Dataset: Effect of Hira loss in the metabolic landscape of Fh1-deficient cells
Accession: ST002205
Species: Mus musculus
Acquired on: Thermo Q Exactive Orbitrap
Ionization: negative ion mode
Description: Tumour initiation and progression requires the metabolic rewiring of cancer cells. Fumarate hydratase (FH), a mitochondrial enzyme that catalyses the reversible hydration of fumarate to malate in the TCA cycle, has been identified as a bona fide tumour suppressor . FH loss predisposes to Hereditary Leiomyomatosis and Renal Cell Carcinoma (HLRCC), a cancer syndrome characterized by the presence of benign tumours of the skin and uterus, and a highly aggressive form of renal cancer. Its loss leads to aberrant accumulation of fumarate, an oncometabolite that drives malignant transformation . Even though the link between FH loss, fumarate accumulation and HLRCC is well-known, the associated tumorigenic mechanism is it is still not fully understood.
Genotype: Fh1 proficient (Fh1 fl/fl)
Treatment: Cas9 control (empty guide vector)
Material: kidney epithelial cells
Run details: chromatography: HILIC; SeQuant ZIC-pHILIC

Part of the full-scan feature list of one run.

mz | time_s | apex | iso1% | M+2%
763.228 | 547 | 1.3e5 | - | -
506.219 | 547 | 1.2e5 | - | -
342.135 | 549 | 1.6e5 | - | -
249.171 | 549 | 1.5e5 | - | -
210.077 | 549 | 1.5e5 | - | -
769.283 | 549 | 1.3e5 | - | -
307.041 | 549 | 9.3e4 | - | -
196.062 | 549 | 8.9e4 | - | -
239.141 | 550 | 1.1e6 | 16 | -
202.084 | 550 | 4.2e5 | - | -
345.144 | 550 | 3.7e5 | - | -
146.046 | 550 | 3.3e5 | - | -
349.163 | 550 | 3.2e5 | - | -
303.097 | 550 | 2.9e5 | - | -
141.075 | 550 | 2.8e5 | - | -
238.128 | 550 | 2.0e5 | - | -
279.078 | 550 | 2.0e5 | - | -
224.093 | 550 | 2.0e5 | - | -
239.093 | 550 | 1.8e5 | - | -
226.109 | 550 | 1.8e5 | - | -
188.093 | 550 | 1.7e5 | - | -
93.009 | 550 | 1.2e5 | - | -
252.136 | 550 | 1.1e5 | - | -
173.082 | 550 | 9.5e4 | - | -
111.045 | 550 | 9.4e4 | - | -
155.071 | 550 | 9.0e4 | - | -
192.989 | 551 | 5.0e5 | - | -
73.029 | 551 | 4.8e5 | - | -
245.115 | 551 | 4.8e5 | - | -
644.270 | 551 | 4.4e5 | 29 | -
241.072 | 551 | 4.3e5 | - | -
258.039 | 551 | 4.2e5 | - | -
181.027 | 551 | 4.2e5 | - | -
162.078 | 551 | 4.2e5 | - | -
125.001 | 551 | 4.0e5 | - | -
176.057 | 551 | 2.6e5 | - | -
269.104 | 551 | 2.3e5 | - | -
239.112 | 551 | 2.2e5 | - | -
283.107 | 551 | 1.6e5 | - | -
521.186 | 551 | 1.4e5 | - | -
375.155 | 551 | 1.1e5 | - | -
307.167 | 551 | 1.1e5 | - | -
158.046 | 551 | 1.1e5 | - | -
182.059 | 551 | 1.1e5 | - | -
166.046 | 551 | 9.1e4 | - | -
255.088 | 551 | 8.9e4 | - | -
334.126 | 552 | 1.1e6 | 11 | -
423.158 | 552 | 1.0e6 | 17 | -
300.086 | 552 | 7.2e5 | 14 | -
79.525 | 552 | 5.9e5 | - | -
213.017 | 552 | 5.4e5 | - | -
282.092 | 552 | 4.9e5 | - | -
78.958 | 552 | 4.6e5 | - | -
442.126 | 552 | 4.5e5 | - | -
832.304 | 552 | 4.4e5 | 27 | -
557.190 | 552 | 2.6e5 | - | -
172.143 | 552 | 1.9e5 | - | -
340.079 | 552 | 1.4e5 | - | -
130.096 | 552 | 1.0e5 | - | -
288.050 | 552 | 9.9e4 | - | -
559.205 | 552 | 9.1e4 | - | -
152.996 | 553 | 6.4e5 | - | -
78.959 | 553 | 5.4e5 | - | -
360.070 | 553 | 4.1e5 | - | -
236.174 | 553 | 3.3e5 | - | -
125.900 | 553 | 2.8e5 | - | -
167.012 | 553 | 2.2e5 | - | -
156.991 | 553 | 1.9e5 | - | -
242.044 | 553 | 1.7e5 | - | -
136.863 | 553 | 1.6e5 | - | -
111.957 | 553 | 1.5e5 | - | -
140.036 | 553 | 1.3e5 | - | -
145.124 | 553 | 1.1e5 | - | -
254.989 | 553 | 1.0e5 | - | -
597.182 | 553 | 8.8e4 | - | -
248.974 | 554 | 7.1e5 | - | -
411.166 | 554 | 5.5e5 | 13 | -
178.844 | 554 | 2.8e5 | - | -
180.067 | 554 | 2.3e5 | - | -
180.840 | 554 | 2.0e5 | - | -
281.096 | 554 | 1.4e5 | - | -
328.156 | 554 | 1.3e5 | - | -
122.033 | 554 | 1.2e5 | - | -
168.059 | 554 | 9.8e4 | - | -
166.062 | 554 | 9.6e4 | - | -
136.052 | 554 | 8.8e4 | - | -
127.051 | 555 | 2.4e5 | - | -
354.073 | 555 | 1.7e5 | - | -
174.077 | 555 | 1.3e5 | - | -
219.004 | 555 | 1.2e5 | - | -
207.004 | 555 | 1.1e5 | - | -
262.145 | 555 | 9.5e4 | - | -
166.046 | 555 | 9.1e4 | - | -
133.087 | 555 | 9.0e4 | - | -
223.134 | 555 | 8.9e4 | - | -
99.021 | 555 | 8.9e4 | - | -
125.900 | 557 | 3.0e5 | - | -
137.036 | 557 | 2.9e5 | - | -
309.132 | 558 | 5.9e5 | - | -
228.065 | 558 | 3.4e5 | - | -
175.061 | 558 | 2.0e5 | - | -
110.072 | 559 | 2.5e5 | - | -
170.102 | 559 | 1.5e5 | - | -
155.060 | 560 | 3.4e5 | - | -
371.137 | 560 | 1.9e5 | - | -
222.792 | 560 | 1.8e5 | - | -
365.116 | 561 | 3.2e5 | - | -
131.046 | 561 | 1.6e5 | - | -
321.050 | 561 | 1.3e5 | - | -
166.062 | 561 | 1.1e5 | - | -
288.077 | 562 | 5.7e5 | - | -
304.062 | 562 | 1.9e5 | - | -
336.142 | 562 | 1.8e5 | - | -
444.200 | 562 | 1.5e5 | - | -
285.065 | 564 | 1.9e5 | - | -
178.816 | 564 | 1.5e5 | - | -
461.161 | 564 | 9.4e4 | - | -
290.092 | 565 | 5.6e5 | 12 | -
303.084 | 565 | 3.0e5 | - | -
420.119 | 565 | 1.5e5 | - | -
220.793 | 565 | 1.4e5 | - | -
141.056 | 565 | 1.0e5 | - | -
294.180 | 565 | 9.7e4 | - | -
127.040 | 565 | 9.7e4 | - | -
93.019 | 565 | 9.1e4 | - | -
217.058 | 565 | 8.9e4 | - | -
245.104 | 565 | 8.7e4 | - | -
239.015 | 566 | 2.4e5 | - | -
266.741 | 566 | 1.7e5 | - | -
268.740 | 566 | 1.6e5 | - | -
450.103 | 566 | 1.1e5 | - | -
213.186 | 566 | 9.2e4 | - | -
359.956 | 567 | 3.3e5 | 20 | -
283.975 | 567 | 2.7e5 | - | -
282.977 | 567 | 2.5e5 | 20 | -
133.052 | 567 | 2.3e5 | - | -
530.190 | 567 | 1.3e5 | - | -
158.054 | 567 | 1.1e5 | - | -
194.906 | 568 | 3.9e5 | - | -
172.993 | 568 | 1.4e5 | - | -
185.065 | 568 | 1.3e5 | - | -
297.057 | 568 | 1.2e5 | - | -
374.095 | 568 | 9.3e4 | - | -
96.978 | 569 | 1.7e5 | - | -
143.557 | 569 | 1.4e5 | - | -
310.103 | 569 | 1.1e5 | - | -
176.818 | 570 | 9.6e4 | - | -
231.099 | 572 | 1.1e6 | - | -
365.151 | 572 | 2.6e5 | - | -
224.791 | 572 | 1.5e5 | - | -
343.065 | 572 | 1.2e5 | - | -
406.005 | 572 | 1.1e5 | - | -
174.955 | 572 | 9.7e4 | - | -
312.973 | 572 | 9.4e4 | - | -
166.047 | 572 | 9.1e4 | - | -
328.028 | 573 | 8.8e5 | 13 | 8
292.017 | 573 | 4.6e5 | - | -
235.954 | 573 | 2.8e5 | - | -
80.917 | 573 | 2.8e5 | - | -
154.948 | 573 | 2.4e5 | - | -
254.883 | 573 | 2.2e5 | - | -
252.885 | 573 | 2.0e5 | - | -
116.929 | 573 | 1.9e5 | - | -
232.925 | 573 | 1.9e5 | - | -
377.143 | 573 | 1.5e5 | - | -
173.958 | 573 | 1.4e5 | - | -
206.047 | 573 | 1.3e5 | - | -
172.000 | 573 | 1.1e5 | - | -
244.068 | 573 | 1.1e5 | - | -
302.001 | 573 | 1.0e5 | - | -
313.932 | 573 | 9.9e4 | - | -
262.996 | 573 | 8.9e4 | - | -
154.037 | 574 | 3.1e5 | - | -
78.919 | 574 | 2.5e5 | - | -
260.998 | 574 | 1.0e5 | - | -
176.044 | 574 | 9.5e4 | - | -
140.011 | 574 | 9.4e4 | - | -
208.935 | 575 | 8.3e5 | - | -
325.126 | 575 | 6.2e5 | - | -
219.046 | 575 | 4.9e5 | - | -
369.122 | 575 | 4.2e5 | - | -
134.865 | 575 | 4.0e5 | - | -
246.058 | 575 | 3.9e5 | - | -
242.052 | 575 | 3.0e5 | - | -
210.932 | 575 | 2.9e5 | - | -
297.973 | 575 | 2.6e5 | - | -
258.983 | 575 | 1.7e5 | - | -
136.863 | 575 | 1.4e5 | - | -
286.913 | 575 | 1.1e5 | - | -
334.106 | 576 | 1.3e5 | - | -
167.852 | 576 | 1.0e5 | - | -
397.005 | 577 | 2.7e5 | - | -
322.114 | 577 | 2.1e5 | - | -
378.995 | 577 | 1.3e5 | - | -
229.083 | 579 | 2.9e5 | - | -
110.000 | 579 | 1.2e5 | - | -
300.132 | 580 | 3.6e5 | - | -
321.024 | 580 | 2.5e5 | - | -
241.013 | 580 | 2.2e5 | - | -
331.073 | 580 | 1.4e5 | - | -
